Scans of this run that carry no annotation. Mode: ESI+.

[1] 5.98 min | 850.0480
| m/z | rel. int. |
|---|---|
| 230.9351 | 5 |
| 233.9815 | 3 |
| 236.9845 | 5 |
| 245.9429 | 4 |
| 248.9135 | 4 |
| 263.9503 | 4 |
| 283.1407 | 3 |
| 300.8701 | 4 |
| 305.6826 | 4 |
| 319.9357 | 5 |
| 320.9227 | 7 |
| 321.9079 | 4 |
| 328.9654 | 4 |
| 358.7638 | 5 |
| 374.8448 | 4 |
| 383.9510 | 4 |
| 386.9906 | 4 |
| 411.9467 | 6 |
| 451.9520 | 6 |
| 471.9619 | 5 |
| 520.5117 | 6 |
| 543.9661 | 9 |
| 583.9785 | 7 |
| 675.9762 | 11 |
| 714.7971 | 6 |
| 718.6812 | 4 |
| 746.3837 | 4 |
| 789.8682 | 4 |
| 807.8098 | 4 |
| 807.8852 | 4 |
| 807.9993 | 100 |
| 809.0051 | 18 |
| 810.8983 | 5 |
| 813.2179 | 5 |
| 846.5527 | 4 |
| 850.0536 | 49 |

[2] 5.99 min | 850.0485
| m/z | rel. int. |
|---|---|
| 140.0683 | 3 |
| 175.9899 | 4 |
| 183.0002 | 3 |
| 214.8870 | 5 |
| 225.9301 | 3 |
| 328.0288 | 3 |
| 330.9326 | 3 |
| 339.9373 | 3 |
| 397.7868 | 3 |
| 398.8925 | 4 |
| 411.9357 | 3 |
| 431.9484 | 4 |
| 448.5235 | 3 |
| 450.9272 | 4 |
| 463.2373 | 3 |
| 495.8849 | 4 |
| 510.1749 | 3 |
| 541.9594 | 3 |
| 543.9642 | 8 |
| 586.7016 | 3 |
| 604.1758 | 3 |
| 675.9611 | 4 |
| 701.3184 | 4 |
| 708.8579 | 3 |
| 718.9467 | 4 |
| 744.2917 | 3 |
| 750.1379 | 3 |
| 769.2839 | 3 |
| 773.0253 | 3 |
| 807.0281 | 4 |
| 807.9120 | 4 |
| 808.0013 | 100 |
| 809.0101 | 20 |
| 809.9963 | 3 |
| 846.5927 | 11 |
| 850.0443 | 30 |

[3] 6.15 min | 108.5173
| m/z | rel. int. |
|---|---|
| 86.9978 | 41 |
| 95.0117 | 57 |
| 96.0096 | 100 |
| 98.0120 | 25 |

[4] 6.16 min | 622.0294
| m/z | rel. int. |
|---|---|
| 80.9497 | 4 |
| 180.9000 | 9 |
| 185.9500 | 4 |
| 189.9615 | 4 |
| 237.0202 | 7 |
| 251.9225 | 6 |
| 274.0260 | 4 |
| 276.9901 | 5 |
| 287.9520 | 7 |
| 289.9327 | 5 |
| 289.9595 | 4 |
| 290.9301 | 6 |
| 310.9946 | 4 |
| 314.0384 | 4 |
| 329.9528 | 4 |
| 334.1042 | 5 |
| 352.9446 | 5 |
| 356.9186 | 5 |
| 367.2144 | 4 |
| 367.9430 | 5 |
| 392.9079 | 4 |
| 393.9693 | 8 |
| 415.0612 | 5 |
| 453.1150 | 7 |
| 467.4988 | 4 |
| 492.0319 | 4 |
| 493.0165 | 5 |
| 543.3918 | 8 |
| 554.9125 | 5 |
| 557.1738 | 5 |
| 563.6551 | 5 |
| 575.1646 | 5 |
| 597.0718 | 5 |
| 619.3819 | 16 |
| 620.4297 | 8 |
| 622.0267 | 100 |

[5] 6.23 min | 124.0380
| m/z | rel. int. |
|---|---|
| 88.0224 | 8 |
| 115.9587 | 7 |
| 119.9709 | 6 |
| 124.0393 | 100 |

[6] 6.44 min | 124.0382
| m/z | rel. int. |
|---|---|
| 79.0534 | 8 |
| 80.0472 | 12 |
| 115.9732 | 10 |
| 124.0391 | 100 |

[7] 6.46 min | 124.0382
| m/z | rel. int. |
|---|---|
| 99.0262 | 14 |
| 113.9633 | 8 |
| 124.0380 | 100 |

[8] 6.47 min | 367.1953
| m/z | rel. int. |
|---|---|
| 120.0848 | 15 |
| 134.9721 | 6 |
| 140.9880 | 7 |
| 150.0271 | 6 |
| 159.0116 | 6 |
| 164.0444 | 10 |
| 177.0243 | 9 |
| 203.0723 | 8 |
| 204.9697 | 12 |
| 225.9793 | 6 |
| 228.9521 | 8 |
| 233.1219 | 11 |
| 251.1976 | 10 |
| 274.1902 | 6 |
| 275.0959 | 5 |
| 276.8533 | 7 |
| 281.9505 | 20 |
| 295.1237 | 6 |
| 306.2534 | 6 |
| 307.1015 | 15 |
| 324.8586 | 6 |
| 329.1755 | 6 |
| 329.2468 | 5 |
| 330.8043 | 6 |
| 339.8665 | 11 |
| 348.9612 | 5 |
| 349.1925 | 11 |
| 355.2082 | 8 |
| 365.1341 | 5 |
| 365.1480 | 6 |
| 367.1935 | 100 |

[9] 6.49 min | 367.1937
| m/z | rel. int. |
|---|---|
| 138.9035 | 7 |
| 147.1158 | 8 |
| 153.0566 | 4 |
| 163.1494 | 7 |
| 170.0145 | 9 |
| 175.0002 | 6 |
| 181.0520 | 9 |
| 212.9763 | 3 |
| 227.0541 | 5 |
| 253.9871 | 6 |
| 255.0875 | 7 |
| 258.3179 | 6 |
| 265.1942 | 10 |
| 298.9281 | 7 |
| 307.2552 | 5 |
| 317.2029 | 9 |
| 334.8409 | 4 |
| 360.8585 | 8 |
| 365.1388 | 17 |
| 365.1971 | 3 |
| 367.1962 | 100 |

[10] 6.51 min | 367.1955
| m/z | rel. int. |
|---|---|
| 99.9857 | 11 |
| 123.0070 | 6 |
| 195.0324 | 3 |
| 204.1110 | 7 |
| 205.9089 | 5 |
| 206.9750 | 4 |
| 209.0654 | 10 |
| 210.8755 | 6 |
| 229.0386 | 8 |
| 229.1079 | 4 |
| 255.0838 | 16 |
| 268.0867 | 5 |
| 284.9002 | 5 |
| 292.9795 | 5 |
| 296.8221 | 6 |
| 303.9636 | 9 |
| 304.2348 | 5 |
| 304.9474 | 8 |
| 305.2239 | 6 |
| 308.7565 | 7 |
| 324.1878 | 6 |
| 345.2318 | 9 |
| 367.1964 | 100 |

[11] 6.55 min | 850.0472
| m/z | rel. int. |
|---|---|
| 87.0437 | 5 |
| 116.9181 | 4 |
| 153.1693 | 4 |
| 162.9594 | 4 |
| 175.9931 | 6 |
| 227.9360 | 6 |
| 229.9195 | 5 |
| 236.9530 | 4 |
| 291.9372 | 5 |
| 296.9942 | 4 |
| 301.0267 | 5 |
| 328.0417 | 5 |
| 350.9673 | 4 |
| 358.8818 | 4 |
| 358.9270 | 5 |
| 373.9882 | 6 |
| 394.9994 | 4 |
| 411.9488 | 5 |
| 426.7625 | 4 |
| 451.7523 | 6 |
| 475.9589 | 4 |
| 544.9580 | 4 |
| 644.9208 | 5 |
| 651.8293 | 4 |
| 657.0502 | 4 |
| 657.4948 | 5 |
| 675.5133 | 5 |
| 675.9793 | 9 |
| 693.9943 | 7 |
| 772.9185 | 4 |
| 787.2645 | 4 |
| 789.0389 | 5 |
| 804.4597 | 6 |
| 808.0023 | 100 |
| 809.0059 | 23 |
| 850.0557 | 20 |

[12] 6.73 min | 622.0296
| m/z | rel. int. |
|---|---|
| 245.8743 | 7 |
| 249.9766 | 4 |
| 251.9567 | 5 |
| 283.9396 | 6 |
| 285.9524 | 8 |
| 287.9443 | 5 |
| 335.7491 | 7 |
| 342.8763 | 5 |
| 346.8871 | 7 |
| 351.9656 | 5 |
| 356.9643 | 7 |
| 390.0337 | 7 |
| 411.9609 | 5 |
| 413.9730 | 12 |
| 415.9847 | 7 |
| 456.9875 | 7 |
| 458.1444 | 6 |
| 476.4845 | 5 |
| 476.9925 | 5 |
| 477.8723 | 5 |
| 477.9384 | 6 |
| 477.9930 | 8 |
| 491.8712 | 5 |
| 503.7824 | 5 |
| 514.8137 | 6 |
| 515.3264 | 6 |
| 523.9277 | 6 |
| 540.8322 | 6 |
| 578.9384 | 5 |
| 579.1882 | 5 |
| 582.4775 | 7 |
| 606.4886 | 5 |
| 607.0366 | 6 |
| 618.6414 | 6 |
| 619.3643 | 11 |
| 622.0286 | 100 |

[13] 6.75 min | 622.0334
| m/z | rel. int. |
|---|---|
| 206.9717 | 5 |
| 212.8659 | 6 |
| 228.9396 | 5 |
| 229.1366 | 5 |
| 229.9260 | 4 |
| 242.8953 | 5 |
| 243.9415 | 12 |
| 250.9114 | 5 |
| 268.9824 | 5 |
| 285.9497 | 4 |
| 326.8929 | 6 |
| 337.2010 | 7 |
| 340.9674 | 4 |
| 342.8423 | 7 |
| 357.2254 | 5 |
| 362.7364 | 5 |
| 399.0529 | 4 |
| 405.1126 | 5 |
| 411.9825 | 4 |
| 427.9996 | 6 |
| 434.9672 | 7 |
| 435.1945 | 4 |
| 468.6969 | 7 |
| 469.4441 | 5 |
| 475.9979 | 7 |
| 531.7761 | 5 |
| 545.9276 | 5 |
| 558.0044 | 13 |
| 559.8077 | 4 |
| 567.7215 | 7 |
| 573.3450 | 5 |
| 577.0099 | 6 |
| 604.4348 | 4 |
| 619.3318 | 6 |
| 620.1866 | 5 |
| 622.0287 | 100 |

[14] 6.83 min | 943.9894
| m/z | rel. int. |
|---|---|
| 107.9647 | 8 |
| 144.0658 | 8 |
| 158.9881 | 15 |
| 244.0895 | 8 |
| 270.9125 | 9 |
| 286.9565 | 7 |
| 339.2805 | 9 |
| 359.0170 | 7 |
| 366.8524 | 8 |
| 377.2243 | 7 |
| 390.7698 | 13 |
| 392.8963 | 7 |
| 394.8427 | 7 |
| 396.9321 | 9 |
| 427.3567 | 9 |
| 525.2713 | 14 |
| 538.5291 | 13 |
| 542.7503 | 8 |
| 609.0768 | 13 |
| 660.2810 | 12 |
| 705.0323 | 11 |
| 737.5541 | 8 |
| 744.6352 | 10 |
| 750.9162 | 9 |
| 751.1415 | 9 |
| 769.1002 | 8 |
| 772.7413 | 10 |
| 799.2413 | 8 |
| 861.8090 | 8 |
| 867.0329 | 10 |
| 879.0792 | 9 |
| 880.9020 | 9 |
| 894.0201 | 7 |
| 904.9517 | 7 |
| 907.0770 | 10 |
| 943.9921 | 100 |

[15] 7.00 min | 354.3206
| m/z | rel. int. |
|---|---|
| 95.0860 | 9 |
| 107.0494 | 14 |
| 115.0710 | 5 |
| 117.9996 | 15 |
| 121.0591 | 12 |
| 131.0909 | 10 |
| 161.0131 | 7 |
| 166.0572 | 13 |
| 176.9150 | 9 |
| 184.0622 | 8 |
| 193.9932 | 15 |
| 240.1248 | 11 |
| 262.9216 | 8 |
| 266.9799 | 14 |
| 267.7492 | 10 |
| 286.9530 | 15 |
| 301.9125 | 8 |
| 302.0223 | 12 |
| 310.9487 | 10 |
| 313.2859 | 10 |
| 315.1185 | 13 |
| 317.8280 | 9 |
| 326.8795 | 7 |
| 330.6503 | 18 |
| 331.3063 | 100 |
| 332.3103 | 12 |
| 333.8854 | 10 |
| 337.4193 | 5 |
| 338.6895 | 15 |
| 343.7821 | 12 |
| 349.3187 | 6 |
| 354.3168 | 23 |

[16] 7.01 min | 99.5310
| m/z | rel. int. |
|---|---|
| 87.0040 | 51 |
| 88.0041 | 100 |
| 88.0249 | 22 |
| 97.0092 | 24 |
| 97.0262 | 56 |

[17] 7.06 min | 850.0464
| m/z | rel. int. |
|---|---|
| 194.9665 | 4 |
| 256.9698 | 4 |
| 267.9782 | 3 |
| 282.9488 | 6 |
| 343.9240 | 5 |
| 361.0594 | 4 |
| 381.0035 | 4 |
| 395.1291 | 3 |
| 411.9366 | 4 |
| 438.9798 | 3 |
| 460.9724 | 6 |
| 507.4376 | 4 |
| 543.9600 | 6 |
| 564.9842 | 4 |
| 583.9673 | 5 |
| 635.9706 | 8 |
| 648.9377 | 4 |
| 675.9768 | 13 |
| 676.9625 | 8 |
| 694.0018 | 7 |
| 695.9860 | 4 |
| 716.0197 | 4 |
| 732.5675 | 4 |
| 752.7917 | 4 |
| 766.2413 | 5 |
| 788.0935 | 4 |
| 803.5345 | 5 |
| 805.5471 | 4 |
| 807.6807 | 4 |
| 807.8924 | 6 |
| 808.0021 | 100 |
| 809.0068 | 24 |
| 809.9409 | 7 |
| 847.6979 | 4 |
| 848.3651 | 4 |
| 850.0531 | 54 |

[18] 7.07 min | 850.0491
| m/z | rel. int. |
|---|---|
| 166.9556 | 6 |
| 228.9785 | 4 |
| 253.0113 | 4 |
| 281.2642 | 4 |
| 307.0791 | 6 |
| 309.2965 | 5 |
| 309.7669 | 4 |
| 314.2776 | 5 |
| 332.8806 | 4 |
| 354.9543 | 4 |
| 409.9403 | 4 |
| 452.7239 | 4 |
| 476.6623 | 4 |
| 490.0839 | 5 |
| 508.9947 | 4 |
| 534.8049 | 5 |
| 543.9648 | 7 |
| 545.9594 | 4 |
| 547.6610 | 6 |
| 573.7296 | 5 |
| 586.6444 | 4 |
| 616.8651 | 5 |
| 670.8677 | 5 |
| 672.0862 | 5 |
| 675.9835 | 13 |
| 694.0067 | 7 |
| 695.9875 | 4 |
| 706.8835 | 4 |
| 786.6033 | 5 |
| 791.4586 | 5 |
| 807.9986 | 100 |
| 808.8209 | 9 |
| 809.0027 | 22 |
| 811.0272 | 4 |
| 848.1528 | 5 |
| 850.0532 | 53 |

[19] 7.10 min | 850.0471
| m/z | rel. int. |
|---|---|
| 184.0817 | 6 |
| 224.0226 | 4 |
| 232.9208 | 4 |
| 305.0178 | 3 |
| 326.3081 | 5 |
| 396.9230 | 4 |
| 420.7844 | 3 |
| 431.9589 | 4 |
| 436.9533 | 4 |
| 451.9503 | 5 |
| 463.7461 | 4 |
| 473.7073 | 6 |
| 490.8004 | 4 |
| 523.9624 | 6 |
| 537.8588 | 5 |
| 548.7313 | 4 |
| 563.9637 | 7 |
| 626.7677 | 4 |
| 655.9539 | 7 |
| 670.0513 | 4 |
| 673.1233 | 4 |
| 675.9695 | 10 |
| 676.0318 | 7 |
| 694.0421 | 4 |
| 720.1741 | 5 |
| 721.6083 | 5 |
| 792.9230 | 4 |
| 807.4013 | 4 |
| 807.6485 | 5 |
| 807.9231 | 5 |
| 808.0013 | 100 |
| 808.9524 | 8 |
| 809.0137 | 12 |
| 814.6700 | 4 |
| 830.7012 | 4 |
| 850.0472 | 43 |

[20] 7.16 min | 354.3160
| m/z | rel. int. |
|---|---|
| 76.9918 | 12 |
| 93.0319 | 11 |
| 95.0181 | 11 |
| 109.0961 | 9 |
| 112.9915 | 13 |
| 117.0733 | 6 |
| 131.0581 | 15 |
| 184.0750 | 26 |
| 192.0078 | 12 |
| 202.9439 | 17 |
| 205.9579 | 13 |
| 217.9404 | 19 |
| 248.9531 | 11 |
| 266.9710 | 8 |
| 268.0115 | 7 |
| 275.1527 | 9 |
| 280.9418 | 8 |
| 295.2880 | 11 |
| 300.9905 | 8 |
| 307.9060 | 12 |
| 312.8606 | 15 |
| 313.2129 | 8 |
| 313.2891 | 21 |
| 315.2993 | 10 |
| 326.9048 | 8 |
| 331.2137 | 7 |
| 331.3031 | 48 |
| 332.3008 | 38 |
| 333.3045 | 8 |
| 334.3342 | 14 |
| 334.9920 | 11 |
| 338.3447 | 8 |
| 339.2760 | 8 |
| 349.3232 | 6 |
| 352.1193 | 8 |
| 354.3160 | 100 |

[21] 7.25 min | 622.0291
| m/z | rel. int. |
|---|---|
| 175.1312 | 5 |
| 212.9230 | 6 |
| 243.9439 | 5 |
| 245.9308 | 14 |
| 247.9153 | 8 |
| 260.1021 | 7 |
| 274.9308 | 7 |
| 283.9411 | 6 |
| 287.9432 | 4 |
| 308.8049 | 7 |
| 349.9678 | 5 |
| 350.8065 | 6 |
| 388.7772 | 5 |
| 399.0607 | 8 |
| 400.2453 | 6 |
| 413.1401 | 4 |
| 414.9804 | 5 |
| 415.2180 | 6 |
| 416.8352 | 6 |
| 427.8115 | 6 |
| 455.9797 | 9 |
| 471.7419 | 5 |
| 475.9880 | 5 |
| 489.1910 | 5 |
| 503.8441 | 5 |
| 508.8368 | 4 |
| 518.7073 | 5 |
| 540.0023 | 6 |
| 545.0694 | 5 |
| 552.1812 | 8 |
| 558.0119 | 7 |
| 567.2723 | 6 |
| 599.0212 | 6 |
| 619.3659 | 8 |
| 620.3870 | 6 |
| 622.0321 | 100 |

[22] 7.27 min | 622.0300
| m/z | rel. int. |
|---|---|
| 136.9229 | 5 |
| 168.8943 | 6 |
| 185.9537 | 5 |
| 209.9715 | 4 |
| 229.9259 | 5 |
| 232.9498 | 4 |
| 248.9143 | 6 |
| 250.9176 | 5 |
| 267.9210 | 5 |
| 274.9297 | 13 |
| 287.9387 | 4 |
| 296.9395 | 4 |
| 311.9527 | 4 |
| 313.0000 | 4 |
| 331.9525 | 6 |
| 334.9274 | 4 |
| 342.7247 | 4 |
| 357.1912 | 8 |
| 368.7646 | 4 |
| 371.1053 | 6 |
| 372.7263 | 7 |
| 396.9579 | 5 |
| 413.9734 | 4 |
| 416.9879 | 4 |
| 425.0052 | 4 |
| 455.9786 | 8 |
| 457.9823 | 4 |
| 477.9698 | 5 |
| 484.5079 | 5 |
| 539.4371 | 4 |
| 577.1266 | 7 |
| 596.9247 | 6 |
| 618.4625 | 4 |
| 619.3791 | 6 |
| 619.4041 | 6 |
| 622.0274 | 100 |

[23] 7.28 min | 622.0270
| m/z | rel. int. |
|---|---|
| 134.9670 | 5 |
| 165.0193 | 7 |
| 183.9548 | 4 |
| 184.0734 | 7 |
| 194.9717 | 5 |
| 195.0148 | 6 |
| 204.9783 | 7 |
| 244.9248 | 4 |
| 246.9208 | 7 |
| 247.9414 | 6 |
| 263.9506 | 4 |
| 283.2600 | 5 |
| 285.9275 | 4 |
| 289.9424 | 5 |
| 315.9612 | 5 |
| 332.9305 | 4 |
| 340.9094 | 4 |
| 354.9377 | 5 |
| 371.9803 | 5 |
| 386.1805 | 5 |
| 392.0348 | 4 |
| 410.7509 | 6 |
| 416.9541 | 5 |
| 448.8628 | 5 |
| 475.9911 | 7 |
| 476.0330 | 5 |
| 504.9263 | 4 |
| 539.9955 | 10 |
| 540.6266 | 5 |
| 558.0165 | 5 |
| 585.2581 | 4 |
| 600.1555 | 7 |
| 609.0580 | 5 |
| 619.3713 | 12 |
| 620.3676 | 6 |
| 622.0315 | 100 |

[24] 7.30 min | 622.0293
| m/z | rel. int. |
|---|---|
| 116.9608 | 9 |
| 141.0202 | 6 |
| 146.1080 | 7 |
| 160.1084 | 6 |
| 203.9655 | 6 |
| 247.9341 | 10 |
| 248.9176 | 6 |
| 265.9398 | 6 |
| 274.9302 | 9 |
| 276.8710 | 6 |
| 288.9848 | 7 |
| 290.9261 | 7 |
| 296.9492 | 6 |
| 298.0195 | 7 |
| 307.1548 | 7 |
| 307.8589 | 9 |
| 309.9460 | 7 |
| 311.9463 | 10 |
| 329.9397 | 6 |
| 336.0585 | 6 |
| 339.2201 | 9 |
| 393.9744 | 6 |
| 395.9253 | 7 |
| 450.0315 | 8 |
| 476.0124 | 8 |
| 477.3371 | 8 |
| 493.9058 | 8 |
| 503.4904 | 11 |
| 523.0195 | 7 |
| 540.0116 | 11 |
| 550.7629 | 8 |
| 554.9658 | 8 |
| 558.0303 | 8 |
| 560.6702 | 11 |
| 619.3766 | 8 |
| 622.0264 | 100 |

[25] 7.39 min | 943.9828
| m/z | rel. int. |
|---|---|
| 111.0282 | 10 |
| 203.1263 | 6 |
| 230.9731 | 8 |
| 239.9153 | 5 |
| 252.9508 | 6 |
| 258.9197 | 7 |
| 290.9542 | 7 |
| 319.2089 | 8 |
| 323.1520 | 7 |
| 342.3246 | 7 |
| 349.1788 | 7 |
| 350.0117 | 8 |
| 353.3073 | 17 |
| 374.2837 | 8 |
| 382.9445 | 7 |
| 534.5020 | 8 |
| 578.6069 | 9 |
| 595.5667 | 7 |
| 597.1578 | 6 |
| 598.9272 | 6 |
| 623.9071 | 8 |
| 625.4579 | 5 |
| 645.9156 | 6 |
| 667.6283 | 6 |
| 668.6160 | 7 |
| 691.3998 | 7 |
| 762.4915 | 6 |
| 772.9197 | 6 |
| 818.0449 | 6 |
| 823.5685 | 5 |
| 902.8688 | 5 |
| 912.1093 | 8 |
| 925.5616 | 8 |
| 938.5104 | 8 |
| 939.6104 | 9 |
| 943.9894 | 100 |

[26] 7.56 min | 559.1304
| m/z | rel. int. |
|---|---|
| 155.0915 | 3 |
| 223.0390 | 3 |
| 223.0634 | 6 |
| 224.0628 | 2 |
| 225.0443 | 2 |
| 225.0651 | 4 |
| 227.0354 | 3 |
| 228.0647 | 5 |
| 261.1658 | 3 |
| 269.9879 | 3 |
| 270.1171 | 3 |
| 282.0726 | 2 |
| 284.8376 | 2 |
| 286.0073 | 2 |
| 297.0502 | 2 |
| 299.0642 | 4 |
| 300.0623 | 3 |
| 307.1884 | 3 |
| 330.8255 | 2 |
| 357.0576 | 5 |
| 358.0674 | 2 |
| 373.0986 | 4 |
| 374.0996 | 2 |
| 391.0430 | 3 |
| 415.0828 | 2 |
| 415.1148 | 3 |
| 418.4166 | 3 |
| 436.7307 | 3 |
| 461.2631 | 2 |
| 477.1106 | 2 |
| 486.9960 | 2 |
| 539.8456 | 2 |
| 541.4540 | 3 |
| 551.3412 | 3 |
| 556.3867 | 3 |
| 559.1310 | 100 |

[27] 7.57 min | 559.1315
| m/z | rel. int. |
|---|---|
| 117.0942 | 4 |
| 162.9212 | 4 |
| 200.9807 | 3 |
| 223.0641 | 8 |
| 225.0580 | 4 |
| 226.0479 | 5 |
| 227.0411 | 4 |
| 244.9399 | 3 |
| 273.0305 | 4 |
| 278.8510 | 4 |
| 284.9972 | 3 |
| 285.0251 | 5 |
| 287.0139 | 3 |
| 287.9886 | 3 |
| 297.0628 | 3 |
| 301.0717 | 3 |
| 302.1075 | 3 |
| 313.1813 | 4 |
| 357.0199 | 4 |
| 357.0729 | 7 |
| 371.1093 | 3 |
| 373.0934 | 16 |
| 374.1076 | 9 |
| 404.6871 | 3 |
| 411.0014 | 3 |
| 426.9734 | 3 |
| 443.6977 | 3 |
| 451.4782 | 5 |
| 455.0568 | 3 |
| 488.5349 | 3 |
| 491.3134 | 3 |
| 506.6646 | 3 |
| 510.0426 | 5 |
| 528.3670 | 4 |
| 557.0916 | 3 |
| 559.1282 | 100 |

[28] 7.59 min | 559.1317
| m/z | rel. int. |
|---|---|
| 99.9860 | 2 |
| 116.9667 | 2 |
| 223.0677 | 3 |
| 225.0164 | 2 |
| 225.0538 | 8 |
| 226.0701 | 4 |
| 227.0401 | 7 |
| 228.0394 | 2 |
| 240.0507 | 2 |
| 268.9040 | 2 |
| 268.9998 | 2 |
| 274.8579 | 2 |
| 285.0142 | 3 |
| 286.9997 | 2 |
| 290.9172 | 2 |
| 299.0719 | 4 |
| 300.0731 | 2 |
| 301.0582 | 6 |
| 320.9842 | 3 |
| 371.1007 | 3 |
| 372.0995 | 3 |
| 373.0920 | 6 |
| 375.3205 | 2 |
| 397.7518 | 2 |
| 447.0770 | 2 |
| 448.9470 | 2 |
| 484.8909 | 2 |
| 490.4842 | 2 |
| 497.9131 | 2 |
| 502.6980 | 2 |
| 505.0421 | 2 |
| 512.7215 | 2 |
| 539.1625 | 2 |
| 549.8345 | 2 |
| 553.9960 | 2 |
| 559.1324 | 100 |

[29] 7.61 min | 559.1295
| m/z | rel. int. |
|---|---|
| 226.0482 | 3 |
| 238.0441 | 2 |
| 279.1447 | 2 |
| 285.0215 | 2 |
| 287.0104 | 3 |
| 297.0836 | 2 |
| 299.0627 | 5 |
| 300.0633 | 2 |
| 301.0657 | 4 |
| 306.2584 | 2 |
| 308.0030 | 2 |
| 322.7985 | 3 |
| 357.0688 | 5 |
| 358.0686 | 2 |
| 371.0904 | 3 |
| 372.1035 | 2 |
| 373.0950 | 8 |
| 379.0078 | 2 |
| 405.4915 | 2 |
| 430.3234 | 2 |
| 431.0937 | 2 |
| 438.1494 | 2 |
| 455.8972 | 2 |
| 459.8586 | 2 |
| 467.0298 | 2 |
| 487.1294 | 4 |
| 499.1128 | 2 |
| 513.7189 | 3 |
| 516.8055 | 2 |
| 519.0740 | 2 |
| 521.6468 | 2 |
| 526.5040 | 2 |
| 532.6843 | 2 |
| 538.3587 | 2 |
| 539.1472 | 2 |
| 559.1299 | 100 |

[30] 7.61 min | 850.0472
| m/z | rel. int. |
|---|---|
| 152.0141 | 3 |
| 176.9942 | 4 |
| 185.9452 | 3 |
| 233.9766 | 3 |
| 247.9302 | 3 |
| 254.9757 | 7 |
| 299.9293 | 3 |
| 336.8917 | 4 |
| 363.0186 | 5 |
| 383.3375 | 5 |
| 395.9493 | 4 |
| 433.7264 | 4 |
| 461.3316 | 3 |
| 471.9690 | 3 |
| 474.5079 | 4 |
| 525.5372 | 4 |
| 568.9478 | 3 |
| 598.2711 | 3 |
| 623.1087 | 4 |
| 640.6990 | 5 |
| 650.8903 | 4 |
| 664.7928 | 3 |
| 675.9514 | 3 |
| 746.5141 | 4 |
| 759.7058 | 3 |
| 776.9842 | 5 |
| 778.0129 | 3 |
| 796.9116 | 4 |
| 807.8143 | 3 |
| 807.9029 | 5 |
| 807.9971 | 100 |
| 808.3749 | 3 |
| 808.9891 | 8 |
| 809.0400 | 4 |
| 810.0076 | 4 |
| 850.0380 | 20 |

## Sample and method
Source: Mus musculus
Acquired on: Bruker impact HD (Q-TOF)
Preparation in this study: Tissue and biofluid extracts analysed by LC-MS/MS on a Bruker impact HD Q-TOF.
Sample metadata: treatment: poly(I:C) (maternal immune stimulation); time: embryonic day 17.5
Title: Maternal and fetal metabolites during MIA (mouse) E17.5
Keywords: Microbiome, pregnancy, fetomaternal
